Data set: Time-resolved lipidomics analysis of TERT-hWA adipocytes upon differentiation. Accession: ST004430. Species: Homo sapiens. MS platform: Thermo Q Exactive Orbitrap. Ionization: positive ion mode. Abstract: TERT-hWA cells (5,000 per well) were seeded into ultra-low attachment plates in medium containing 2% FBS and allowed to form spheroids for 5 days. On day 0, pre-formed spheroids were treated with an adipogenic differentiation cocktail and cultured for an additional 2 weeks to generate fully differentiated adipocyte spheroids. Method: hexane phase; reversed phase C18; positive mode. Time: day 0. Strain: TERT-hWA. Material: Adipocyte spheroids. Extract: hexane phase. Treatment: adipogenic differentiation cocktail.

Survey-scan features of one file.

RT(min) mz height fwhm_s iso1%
25.78 408.332 4.9e4 19 -
25.78 585.450 4.8e4 16 -
25.82 680.868 6.6e4 159 -
25.82 355.282 6.0e4 64 -
25.82 472.437 5.1e4 43 -
25.87 355.174 6.0e4 45 -
25.87 389.113 5.6e4 19 -
25.92 666.688 5.4e4 69 -
25.92 281.211 4.7e4 32 -
25.96 560.424 7.3e4 644 -
25.96 585.477 5.2e4 133 -
26.00 305.246 4.7e4 32 -
26.05 290.196 5.8e4 61 -
26.05 329.231 4.5e4 13 -
26.05 399.179 4.3e4 19 -
26.09 400.249 5.7e4 64 -
26.09 305.172 4.3e4 19 -
26.14 383.332 5.2e4 16 -
26.18 279.195 5.5e4 32 -
26.18 830.808 5.2e4 24 -
26.18 365.194 5.0e4 24 -
26.18 267.269 4.4e4 21 -
26.23 442.302 6.3e4 74 -
26.23 563.823 6.0e4 101 -
26.27 513.372 1.1e5 576 -
26.27 272.223 5.6e4 178 -
26.27 274.172 5.6e4 48 -
26.27 456.848 4.6e4 29 -
26.31 405.264 5.1e4 27 -
26.31 336.238 5.1e4 50 -
26.36 499.906 5.1e4 21 -
26.36 312.363 5.0e4 34 -
26.36 478.928 4.8e4 34 -
26.45 261.131 5.7e4 40 -
26.45 659.514 5.4e4 40 -
26.45 304.212 5.1e4 29 -
26.49 298.246 6.7e4 290 -
26.49 391.264 5.4e4 13 -
26.49 429.320 5.3e4 29 -
26.49 378.322 5.3e4 51 -
26.49 604.791 4.9e4 64 -
26.54 328.249 5.0e4 64 -
26.58 271.190 8.3e4 861 -
26.62 273.139 5.5e4 74 -
26.62 670.839 5.3e4 59 -
26.62 371.102 5.2e4 34 -
26.62 686.440 5.1e4 59 -
26.71 286.202 6.8e4 651 -
26.71 334.295 5.9e4 40 -
26.71 405.264 5.7e4 45 -
26.71 751.563 5.2e4 24 -
26.76 493.445 1.1e5 339 -
26.76 337.163 7.5e4 587 -
26.76 672.527 6.7e4 111 -
26.76 276.145 5.9e4 77 -
26.76 402.358 5.7e4 80 -
26.76 272.223 5.5e4 66 -
26.76 353.230 5.4e4 48 -
26.76 400.885 5.2e4 11 -
26.76 301.988 4.9e4 13 -
26.80 531.478 1.1e5 485 -
26.80 286.238 6.8e4 286 -
26.80 351.178 6.4e4 242 -
26.80 353.194 5.3e4 29 -
26.80 353.267 4.3e4 24 -
26.89 279.121 7.5e4 133 -
26.89 594.603 7.0e4 255 -
26.89 389.269 6.5e4 218 -
26.89 383.332 4.8e4 27 -
26.93 265.217 1.8e5 715 -
26.93 305.253 1.3e5 435 -
26.93 303.290 8.7e4 937 -
26.93 419.353 7.7e4 148 -
26.93 516.427 6.7e4 188 -
26.93 472.437 4.9e4 40 -
26.98 255.232 1.9e5 915 -
26.98 362.217 1.3e5 819 -
26.98 320.207 1.0e5 656 -
26.98 407.280 9.9e4 574 -
26.98 257.100 8.5e4 790 -
26.98 330.264 7.0e4 422 -
26.98 277.178 6.2e4 417 -
26.98 626.213 6.2e4 245 -
26.98 391.264 5.8e4 19 -
26.98 494.412 4.4e4 21 -
27.02 314.196 1.5e5 808 -
27.02 262.165 1.3e5 632 -
27.02 287.962 1.1e5 443 -
27.02 299.258 9.3e4 603 -
27.02 464.294 8.2e4 590 -
27.02 364.257 6.9e4 69 -
27.02 310.201 6.5e4 53 -
27.02 305.172 6.1e4 21 -
27.02 279.144 4.6e4 21 -
27.07 267.121 1.9e5 590 -
27.07 253.180 1.7e5 675 -
27.07 571.462 1.2e5 867 -
27.07 270.280 1.1e5 840 -
27.07 326.269 1.1e5 627 -
27.07 377.269 8.8e4 691 -
27.07 476.419 7.9e4 427 -
27.07 391.258 7.5e4 417 -
27.07 392.229 7.4e4 445 -
27.07 359.859 7.3e4 374 -
27.07 562.521 7.0e4 191 -
27.07 832.242 6.9e4 383 -
27.07 298.246 6.8e4 238 -
27.07 613.184 6.7e4 499 -
27.07 460.307 5.9e4 149 -
27.07 301.989 5.8e4 24 -
27.07 389.113 5.5e4 40 -
27.07 297.206 5.4e4 48 -
27.11 274.165 1.4e5 880 -
27.11 338.269 1.4e5 488 -
27.11 269.175 1.3e5 592 -
27.11 281.165 1.3e5 603 -
27.11 295.116 1.2e5 584 -
27.11 304.213 6.2e4 156 -
27.11 281.211 5.4e4 42 -
27.11 329.195 4.8e4 24 -
27.11 902.818 4.4e4 13 -
27.15 538.801 6.7e4 130 -
27.15 384.347 6.3e4 167 -
27.15 300.217 5.6e4 162 -
27.15 278.160 5.4e4 58 -
27.20 414.314 1.7e5 595 -
27.20 483.410 1.7e5 1132 -
27.20 320.872 1.1e5 222 80
27.20 364.234 1.0e5 664 -
27.20 339.179 6.9e4 141 -
27.20 299.185 5.1e4 26 -
27.24 356.280 1.5e5 598 -
27.24 251.164 1.1e5 606 -
27.24 307.152 5.8e4 34 -
27.24 462.147 5.7e4 32 -
27.24 555.178 5.6e4 188 -
27.24 329.211 5.3e4 72 -
27.29 378.213 1.6e5 715 -
27.29 260.186 1.5e5 552 -
27.29 316.176 8.4e4 688 -
27.29 380.229 7.2e4 257 -
27.29 289.178 5.4e4 61 -
27.33 329.158 1.7e5 592 -
27.33 336.202 1.4e5 520 -
27.33 256.264 1.4e5 747 -
27.33 313.274 1.2e5 707 -
27.33 274.189 8.6e4 656 -
27.33 321.241 8.6e4 584 -
27.33 341.094 7.5e4 435 -
27.33 551.515 6.8e4 82 -
27.33 326.255 6.4e4 207 -
27.33 371.102 5.6e4 32 -
27.33 323.183 5.2e4 63 -
27.33 339.289 5.0e4 37 -
27.33 670.838 4.9e4 24 -
27.33 322.223 4.8e4 48 -
27.38 315.253 1.7e5 715 -
27.38 281.248 1.5e5 779 -
27.38 335.222 1.4e5 712 -
27.38 289.932 1.3e5 236 -
27.38 265.180 1.2e5 613 -
27.38 376.233 9.2e4 728 -
27.38 267.232 8.4e4 228 -
27.38 427.847 8.3e4 691 -
27.38 332.897 6.9e4 286 -
27.38 338.342 6.7e4 207 -
27.38 307.304 5.5e4 29 -
27.38 418.244 5.3e4 32 -
27.42 380.280 1.6e5 590 -
27.42 251.201 1.4e5 677 -
27.42 319.285 6.5e4 223 -
27.42 519.361 5.2e4 19 -
27.46 334.186 1.6e5 637 -
27.46 264.910 7.7e4 180 -
27.46 293.210 7.7e4 824 -
27.46 316.212 6.5e4 156 -
27.46 301.164 6.1e4 281 -
27.46 322.296 5.3e4 66 -
27.46 688.522 4.9e4 19 -
27.51 370.129 1.8e5 731 -
27.51 322.869 6.8e4 156 -
27.51 360.202 5.5e4 34 -
27.51 378.321 5.3e4 29 -
27.51 271.033 4.8e4 16 -
27.51 285.206 4.8e4 19 -
27.55 257.190 1.8e5 699 -
27.55 261.243 1.3e5 766 -
27.55 291.872 5.4e4 90 -
27.55 287.148 5.0e4 45 -
27.55 302.159 4.6e4 21 -
27.60 253.216 8.7e4 739 -
27.60 272.259 6.7e4 193 -
27.60 352.234 6.5e4 186 -
27.60 344.207 5.4e4 16 -
27.60 390.857 5.1e4 29 -
27.60 429.844 4.8e4 37 -
27.64 269.248 1.9e5 827 -
27.64 258.171 7.0e4 512 -
27.64 460.306 6.0e4 13 -
27.64 659.515 5.5e4 45 -
